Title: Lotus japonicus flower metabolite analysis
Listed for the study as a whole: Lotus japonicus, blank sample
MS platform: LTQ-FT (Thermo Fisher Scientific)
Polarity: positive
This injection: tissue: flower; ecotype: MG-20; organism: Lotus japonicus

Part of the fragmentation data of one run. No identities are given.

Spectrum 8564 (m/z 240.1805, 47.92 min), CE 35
Ion m/z|int
89.019|7
133.147|15
195.088|100
196.121|8

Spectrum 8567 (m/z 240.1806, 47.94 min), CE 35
Ion m/z|int
89.012|6
133.038|13
195.087|100
196.214|7

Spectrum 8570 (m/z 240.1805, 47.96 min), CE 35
Ion m/z|int
89.003|6
133.126|15
195.029|100
196.123|6

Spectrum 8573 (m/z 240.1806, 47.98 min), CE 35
Ion m/z|int
89.040|5
133.002|12
195.112|100
196.089|6

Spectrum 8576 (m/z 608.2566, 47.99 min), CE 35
Ion m/z|int
230.986|71
249.005|41
273.138|9
302.931|16
352.977|10
389.004|100
397.152|10
406.839|93
424.704|45
460.014|12
526.458|12
560.951|10
563.405|11
598.228|11

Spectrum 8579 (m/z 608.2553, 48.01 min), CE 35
Ion m/z|int
213.010|12
230.939|60
248.900|47
285.022|12
302.930|22
370.945|14
379.042|11
388.936|100
390.063|10
406.155|10
406.877|89
424.864|34
573.088|15
597.880|17

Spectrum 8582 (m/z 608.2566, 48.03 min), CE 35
Ion m/z|int
230.965|62
249.057|25
273.025|13
285.222|11
302.837|16
360.787|14
388.985|77
390.072|11
406.906|100
424.776|59
432.096|12
561.069|15
573.220|15
590.281|12

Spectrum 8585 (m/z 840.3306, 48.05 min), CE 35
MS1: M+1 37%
Ion m/z|int
311.070|13
323.091|13
325.224|7
365.293|7
447.149|7
465.151|8
527.186|10
559.165|9
583.126|10
757.137|9
774.795|21
776.104|7
804.887|100
806.112|19

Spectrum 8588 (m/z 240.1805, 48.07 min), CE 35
Ion m/z|int
88.987|6
133.052|14
195.096|100
196.185|8

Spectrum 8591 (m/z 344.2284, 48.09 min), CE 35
Ion m/z|int
327.172|100
328.255|10

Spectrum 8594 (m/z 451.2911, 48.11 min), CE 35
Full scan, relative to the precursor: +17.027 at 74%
Ion m/z|int
253.170|8
271.113|33
288.940|100

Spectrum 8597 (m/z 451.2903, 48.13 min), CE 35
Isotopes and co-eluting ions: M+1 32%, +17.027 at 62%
Ion m/z|int
253.219|7
270.980|30
289.131|100

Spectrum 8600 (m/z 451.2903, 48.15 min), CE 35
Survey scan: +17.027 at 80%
Ion m/z|int
253.262|10
271.223|29
289.044|100

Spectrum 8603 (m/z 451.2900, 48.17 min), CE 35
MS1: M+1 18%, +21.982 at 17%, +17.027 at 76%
Ion m/z|int
253.119|9
271.128|35
288.983|100

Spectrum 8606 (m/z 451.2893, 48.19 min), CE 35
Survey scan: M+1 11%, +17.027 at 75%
Ion m/z|int
253.233|6
271.067|36
289.101|100

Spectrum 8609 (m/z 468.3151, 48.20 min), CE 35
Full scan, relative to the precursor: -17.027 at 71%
Ion m/z|int
289.010|13
305.158|11
311.322|6
408.932|10
415.085|7
420.917|10
423.010|30
424.096|5
431.168|9
437.185|5
443.966|5
449.197|15
450.743|100
451.449|13

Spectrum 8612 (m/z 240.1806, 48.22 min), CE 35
Ion m/z|int
88.971|6
133.055|16
195.108|100
196.121|5

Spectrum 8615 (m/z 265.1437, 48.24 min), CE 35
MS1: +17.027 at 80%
Ion m/z|int
205.009|5
218.894|9
221.243|4
247.000|100
248.228|10
249.018|12

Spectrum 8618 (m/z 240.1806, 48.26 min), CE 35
Ion m/z|int
89.056|6
133.163|13
195.030|100
196.071|8

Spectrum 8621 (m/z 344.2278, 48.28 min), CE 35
Ion m/z|int
327.186|100
328.193|11

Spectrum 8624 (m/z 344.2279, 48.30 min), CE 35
Ion m/z|int
327.175|100
328.171|11

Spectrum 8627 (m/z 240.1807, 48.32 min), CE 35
Ion m/z|int
89.092|6
133.057|11
195.080|100
196.098|8

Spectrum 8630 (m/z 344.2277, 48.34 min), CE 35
Ion m/z|int
327.151|100
328.290|9

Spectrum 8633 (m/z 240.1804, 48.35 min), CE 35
Ion m/z|int
89.054|6
133.097|15
195.110|100
196.210|7

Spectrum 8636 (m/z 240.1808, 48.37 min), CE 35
Ion m/z|int
89.066|6
133.054|15
195.093|100
196.118|6

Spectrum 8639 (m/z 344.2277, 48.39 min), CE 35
Ion m/z|int
327.148|100
328.257|9

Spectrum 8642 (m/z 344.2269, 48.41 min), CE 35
Ion m/z|int
327.139|100
328.154|10

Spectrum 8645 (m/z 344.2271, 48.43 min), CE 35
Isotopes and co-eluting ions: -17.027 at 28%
Ion m/z|int
327.181|100
328.115|7

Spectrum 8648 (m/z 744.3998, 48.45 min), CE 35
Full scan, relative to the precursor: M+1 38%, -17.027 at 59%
Ion m/z|int
285.126|15
318.884|9
424.991|31
494.955|14
532.728|19
567.062|9
690.433|8
697.139|10
706.731|11
708.152|31
708.877|100
724.802|35
725.596|15
726.767|42

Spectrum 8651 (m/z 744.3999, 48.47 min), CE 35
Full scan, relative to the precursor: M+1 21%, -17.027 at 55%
Ion m/z|int
285.057|10
301.192|4
424.900|14
477.264|5
495.144|13
532.890|22
671.396|4
697.235|7
699.173|13
708.601|100
709.328|4
715.617|4
724.875|14
726.482|21

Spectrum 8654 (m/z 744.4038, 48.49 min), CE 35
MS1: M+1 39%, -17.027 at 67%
Ion m/z|int
285.125|12
424.898|10
441.760|5
495.179|8
532.761|21
697.125|7
698.113|7
699.192|6
707.178|7
708.040|10
708.800|100
725.097|16
726.247|15
726.964|19

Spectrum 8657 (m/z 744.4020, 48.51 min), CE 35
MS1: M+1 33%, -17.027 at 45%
Ion m/z|int
285.049|10
424.737|13
443.321|7
494.884|8
533.029|9
568.175|6
690.900|9
698.040|10
707.305|14
708.152|13
708.769|100
724.808|11
725.696|15
726.713|42

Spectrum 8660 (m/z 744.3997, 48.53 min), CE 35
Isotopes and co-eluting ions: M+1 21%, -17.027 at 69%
Ion m/z|int
285.115|11
301.350|5
424.908|27
495.031|15
532.888|26
548.854|6
630.466|5
698.309|5
707.937|15
708.734|100
724.672|12
725.556|19
726.303|17
727.132|20

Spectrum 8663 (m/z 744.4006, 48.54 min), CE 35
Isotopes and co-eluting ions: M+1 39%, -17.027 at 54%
Ion m/z|int
285.206|9
424.819|9
494.893|5
495.796|6
533.004|24
655.319|4
690.647|5
698.190|6
708.668|100
711.838|6
725.120|13
726.398|18
727.052|21

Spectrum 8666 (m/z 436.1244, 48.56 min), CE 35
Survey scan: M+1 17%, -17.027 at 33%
Ion m/z|int
288.101|4
289.145|5
390.921|18
400.965|39
418.748|100

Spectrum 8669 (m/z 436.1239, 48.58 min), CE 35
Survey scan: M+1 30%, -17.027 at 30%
Ion m/z|int
289.197|6
390.904|17
400.990|39
418.729|100

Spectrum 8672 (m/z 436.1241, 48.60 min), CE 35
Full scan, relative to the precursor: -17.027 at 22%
Ion m/z|int
289.242|5
391.019|16
400.976|33
418.705|100

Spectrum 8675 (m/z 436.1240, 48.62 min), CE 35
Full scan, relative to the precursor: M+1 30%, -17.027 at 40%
Ion m/z|int
289.215|6
391.058|19
400.978|32
418.750|100

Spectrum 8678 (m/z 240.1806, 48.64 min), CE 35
Ion m/z|int
89.040|6
133.028|15
195.103|100
196.143|8

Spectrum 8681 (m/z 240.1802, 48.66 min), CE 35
Ion m/z|int
89.001|6
133.091|14
195.074|100
196.178|7

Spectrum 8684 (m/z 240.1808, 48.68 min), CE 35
Ion m/z|int
89.060|6
133.110|15
195.057|100
196.194|5

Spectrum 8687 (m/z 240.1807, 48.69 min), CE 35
Ion m/z|int
89.075|6
133.107|15
195.070|100
196.108|7

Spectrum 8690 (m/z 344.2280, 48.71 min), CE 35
Ion m/z|int
327.203|100
328.181|12

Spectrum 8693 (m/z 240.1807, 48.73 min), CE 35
Ion m/z|int
133.047|16
195.114|100
196.068|6

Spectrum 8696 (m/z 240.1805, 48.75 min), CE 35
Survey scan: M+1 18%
Ion m/z|int
89.034|5
132.982|11
195.100|100
196.170|7

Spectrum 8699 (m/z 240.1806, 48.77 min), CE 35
Ion m/z|int
89.066|6
133.070|12
195.011|100
196.047|7

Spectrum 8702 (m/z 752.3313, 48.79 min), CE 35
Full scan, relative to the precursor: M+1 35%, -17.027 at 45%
Ion m/z|int
293.286|10
311.141|72
468.889|6
479.246|5
505.252|16
523.003|15
540.347|7
540.988|54
558.815|100
559.889|4
681.089|8
698.918|15
716.726|29
734.731|52

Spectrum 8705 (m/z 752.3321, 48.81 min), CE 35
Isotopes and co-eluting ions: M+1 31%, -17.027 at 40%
Ion m/z|int
275.233|9
293.140|14
311.067|99
469.002|8
479.095|8
505.211|20
523.061|29
540.921|86
558.309|25
558.934|100
559.933|5
698.891|16
716.807|36
734.700|63

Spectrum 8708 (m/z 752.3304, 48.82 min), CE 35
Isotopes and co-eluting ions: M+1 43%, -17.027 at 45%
Ion m/z|int
293.313|10
311.020|89
469.120|5
479.211|10
486.952|5
505.167|22
523.135|26
540.842|89
558.289|24
558.940|100
699.027|12
716.854|39
734.092|10
734.819|70

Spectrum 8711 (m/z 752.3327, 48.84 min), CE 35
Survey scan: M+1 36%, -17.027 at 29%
Ion m/z|int
275.249|6
293.235|11
311.123|73
469.096|5
479.226|10
486.913|6
505.152|17
522.998|18
540.877|79
558.753|100
698.921|11
716.844|37
734.345|17
734.949|34

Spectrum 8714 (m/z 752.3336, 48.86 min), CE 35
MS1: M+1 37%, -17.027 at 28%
Ion m/z|int
275.281|14
293.198|16
311.072|77
468.983|7
479.300|6
505.118|22
522.623|4
523.246|15
540.863|70
558.875|100
699.043|14
716.846|41
734.158|8
734.790|54

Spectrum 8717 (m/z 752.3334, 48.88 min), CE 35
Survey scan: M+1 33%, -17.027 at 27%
Ion m/z|int
275.331|16
293.243|22
311.029|91
469.031|12
505.289|21
523.038|25
540.906|80
558.189|11
558.870|100
698.473|6
699.160|8
716.386|11
717.021|32
734.695|59

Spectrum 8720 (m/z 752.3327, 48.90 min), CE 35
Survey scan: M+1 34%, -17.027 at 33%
Ion m/z|int
275.279|28
293.203|28
311.128|97
468.942|14
479.212|6
487.232|12
505.271|19
523.283|31
540.200|9
540.970|83
558.796|100
699.043|15
716.985|42
734.734|56

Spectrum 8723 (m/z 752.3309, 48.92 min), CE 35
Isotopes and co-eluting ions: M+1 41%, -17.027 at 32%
Ion m/z|int
239.296|7
257.251|7
275.210|44
293.263|43
311.117|100
487.175|16
505.279|25
523.042|27
540.877|76
558.430|32
559.106|47
699.205|14
716.894|45
734.739|56

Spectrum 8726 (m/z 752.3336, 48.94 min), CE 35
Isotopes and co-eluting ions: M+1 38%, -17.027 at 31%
Ion m/z|int
275.249|57
293.137|43
311.100|100
383.364|7
487.423|10
505.143|28
523.156|26
540.989|79
558.828|60
680.930|10
699.007|15
716.367|8
717.026|41
734.759|36

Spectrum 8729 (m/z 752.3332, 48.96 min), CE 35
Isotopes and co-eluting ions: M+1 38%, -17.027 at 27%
Ion m/z|int
275.189|88
293.206|70
311.299|100
379.289|13
469.095|16
487.135|13
505.151|39
523.230|34
540.400|13
541.122|76
558.873|57
698.961|24
717.072|55
734.762|30

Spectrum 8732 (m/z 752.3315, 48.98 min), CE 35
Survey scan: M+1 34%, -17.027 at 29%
Ion m/z|int
275.242|71
293.267|60
311.116|100
379.265|10
487.453|14
505.117|29
523.199|27
540.632|12
541.267|37
558.752|40
699.057|16
717.147|47
718.129|9
734.726|14

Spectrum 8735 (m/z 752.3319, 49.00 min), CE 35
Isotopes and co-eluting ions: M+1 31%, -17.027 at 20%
Ion m/z|int
275.257|65
293.111|68
311.133|100
469.147|16
487.192|21
505.068|32
523.118|37
541.047|63
559.007|27
681.328|12
699.187|25
716.518|12
717.249|48
734.744|24

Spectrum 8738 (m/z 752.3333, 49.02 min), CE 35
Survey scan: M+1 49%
Ion m/z|int
257.192|15
275.271|87
293.150|82
311.057|100
379.167|19
487.315|14
505.165|37
523.269|30
541.073|74
559.076|27
681.155|15
699.081|23
717.026|64
734.620|23

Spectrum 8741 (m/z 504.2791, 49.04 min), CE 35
Ion m/z|int
203.126|100
467.884|5
469.051|12

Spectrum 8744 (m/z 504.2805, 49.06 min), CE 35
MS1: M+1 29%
Ion m/z|int
203.165|100
468.928|13

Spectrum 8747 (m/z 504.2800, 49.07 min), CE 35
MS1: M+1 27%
Ion m/z|int
203.157|100
416.293|4
468.947|12

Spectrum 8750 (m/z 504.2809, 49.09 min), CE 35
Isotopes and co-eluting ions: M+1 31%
Ion m/z|int
203.106|100
416.098|6
468.961|10

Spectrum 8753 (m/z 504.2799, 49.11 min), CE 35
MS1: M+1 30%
Ion m/z|int
203.146|100
416.313|15
469.070|15

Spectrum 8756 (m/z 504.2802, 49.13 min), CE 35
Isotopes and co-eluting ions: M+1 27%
Ion m/z|int
203.191|100
416.315|29
468.332|7
469.063|9

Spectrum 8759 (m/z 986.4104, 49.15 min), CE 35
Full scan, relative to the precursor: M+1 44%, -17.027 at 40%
Ion m/z|int
351.309|38
368.969|8
509.147|19
527.159|54
544.361|6
545.051|37
581.173|10
599.297|26
757.254|17
775.112|100
776.232|6
792.717|22
950.487|7
951.154|52

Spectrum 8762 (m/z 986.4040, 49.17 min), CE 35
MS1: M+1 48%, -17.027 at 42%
Ion m/z|int
351.269|39
369.110|10
509.208|16
527.274|50
544.958|46
581.350|7
599.123|21
757.180|15
775.103|100
793.050|13
933.142|6
941.312|8
942.445|6
951.132|47

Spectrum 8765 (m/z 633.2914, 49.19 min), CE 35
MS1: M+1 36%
Ion m/z|int
460.229|11
461.294|4
478.203|6
510.245|71
511.230|18
601.161|100
602.243|32

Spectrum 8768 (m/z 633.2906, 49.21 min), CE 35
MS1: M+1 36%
Ion m/z|int
460.219|11
478.166|6
510.219|64
511.198|18
601.188|100
602.151|33

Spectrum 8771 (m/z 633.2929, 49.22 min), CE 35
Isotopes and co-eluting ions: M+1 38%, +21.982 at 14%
Ion m/z|int
460.222|12
461.258|4
478.178|6
510.198|68
511.201|19
601.174|100
602.146|38

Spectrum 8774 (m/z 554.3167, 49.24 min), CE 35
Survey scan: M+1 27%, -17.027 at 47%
Ion m/z|int
271.123|9
289.105|33
483.216|6
500.958|19
518.974|100
536.323|5
537.037|44

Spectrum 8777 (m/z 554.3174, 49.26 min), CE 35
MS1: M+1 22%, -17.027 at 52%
Ion m/z|int
271.221|8
289.197|26
482.987|8
500.943|20
518.924|100
536.901|48

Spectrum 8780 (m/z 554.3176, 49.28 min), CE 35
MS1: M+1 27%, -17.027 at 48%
Ion m/z|int
271.147|10
289.120|34
483.192|7
500.974|21
519.016|100
536.401|7
537.022|38

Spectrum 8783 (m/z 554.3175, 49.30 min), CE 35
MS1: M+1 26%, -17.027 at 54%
Ion m/z|int
271.149|11
289.070|37
483.098|8
501.053|19
518.968|100
536.842|47

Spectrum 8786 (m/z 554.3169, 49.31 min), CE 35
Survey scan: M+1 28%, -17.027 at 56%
Ion m/z|int
271.189|12
289.047|45
483.010|7
500.473|5
501.120|24
518.458|15
519.133|100
536.314|7
536.994|55

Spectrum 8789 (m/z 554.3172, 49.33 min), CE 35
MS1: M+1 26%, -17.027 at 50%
Ion m/z|int
271.104|9
288.995|33
483.021|7
500.551|5
501.167|18
518.935|100
536.893|51

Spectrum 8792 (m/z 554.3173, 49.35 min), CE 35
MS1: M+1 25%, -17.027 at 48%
Ion m/z|int
271.178|9
289.081|36
483.093|6
500.930|22
518.961|100
536.843|52

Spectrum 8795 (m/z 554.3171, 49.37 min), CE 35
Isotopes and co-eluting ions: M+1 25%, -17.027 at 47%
Ion m/z|int
271.193|11
289.109|37
482.911|5
501.087|18
518.942|100
536.243|5
537.007|47

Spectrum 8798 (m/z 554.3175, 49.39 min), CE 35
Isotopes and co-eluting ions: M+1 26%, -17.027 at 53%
Ion m/z|int
271.055|9
289.040|35
482.865|7
501.009|21
518.985|100
536.818|51

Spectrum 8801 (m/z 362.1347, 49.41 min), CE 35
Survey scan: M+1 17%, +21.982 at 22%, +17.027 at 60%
Ion m/z|int
159.068|19
185.097|11
187.163|7
231.122|100
232.082|12
257.099|29
316.074|7
344.073|9

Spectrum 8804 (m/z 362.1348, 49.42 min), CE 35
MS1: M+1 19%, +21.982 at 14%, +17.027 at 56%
Ion m/z|int
159.125|17
185.079|10
187.054|7
231.061|100
232.061|11
257.081|25
316.055|5
344.038|9

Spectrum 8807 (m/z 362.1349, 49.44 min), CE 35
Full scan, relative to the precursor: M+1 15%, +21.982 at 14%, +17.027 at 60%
Ion m/z|int
159.047|17
185.101|10
187.107|7
231.092|100
232.143|11
257.099|26
316.062|6
344.050|10

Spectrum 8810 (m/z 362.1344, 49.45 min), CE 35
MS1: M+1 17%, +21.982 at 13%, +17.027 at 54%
Ion m/z|int
159.038|17
185.122|10
187.091|7
231.112|100
232.089|11
257.068|29
316.088|7
344.134|7

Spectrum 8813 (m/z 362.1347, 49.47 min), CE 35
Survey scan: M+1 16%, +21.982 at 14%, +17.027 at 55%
Ion m/z|int
159.116|17
185.094|11
187.030|8
231.084|100
232.109|11
257.120|26
316.083|6
344.034|10

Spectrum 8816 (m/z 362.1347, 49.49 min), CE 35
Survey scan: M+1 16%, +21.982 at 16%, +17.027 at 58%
Ion m/z|int
159.102|17
185.096|10
187.097|8
231.090|100
232.083|12
257.065|28
316.170|6
344.067|10

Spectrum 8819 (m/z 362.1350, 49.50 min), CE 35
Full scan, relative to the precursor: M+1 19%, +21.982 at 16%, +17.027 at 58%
Ion m/z|int
159.104|18
185.061|9
187.043|7
231.091|100
232.082|11
257.126|28
316.036|6
344.020|10

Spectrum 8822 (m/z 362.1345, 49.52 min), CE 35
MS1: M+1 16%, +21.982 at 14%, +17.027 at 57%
Ion m/z|int
159.105|19
185.050|12
187.029|9
231.033|100
232.029|12
257.109|26
316.142|6
344.067|10

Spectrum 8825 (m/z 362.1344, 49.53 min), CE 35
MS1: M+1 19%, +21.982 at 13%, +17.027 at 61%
Ion m/z|int
159.020|18
185.123|11
187.099|8
231.128|100
232.193|14
257.092|28
258.096|4
316.115|6
344.107|11

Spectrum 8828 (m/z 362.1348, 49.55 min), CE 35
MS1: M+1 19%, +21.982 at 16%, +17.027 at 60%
Ion m/z|int
159.060|18
185.102|10
187.125|8
231.120|100
232.169|10
257.086|27
316.043|7
344.029|9

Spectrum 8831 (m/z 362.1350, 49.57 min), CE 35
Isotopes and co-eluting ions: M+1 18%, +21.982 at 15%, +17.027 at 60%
Ion m/z|int
159.066|19
185.062|12
187.149|8
231.107|100
232.077|11
257.084|26
315.968|6
344.032|11

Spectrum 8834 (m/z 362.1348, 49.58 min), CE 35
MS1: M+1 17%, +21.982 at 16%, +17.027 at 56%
Ion m/z|int
159.086|18
185.111|11
187.043|8
231.118|100
232.080|10
257.093|25
316.078|7
343.958|9
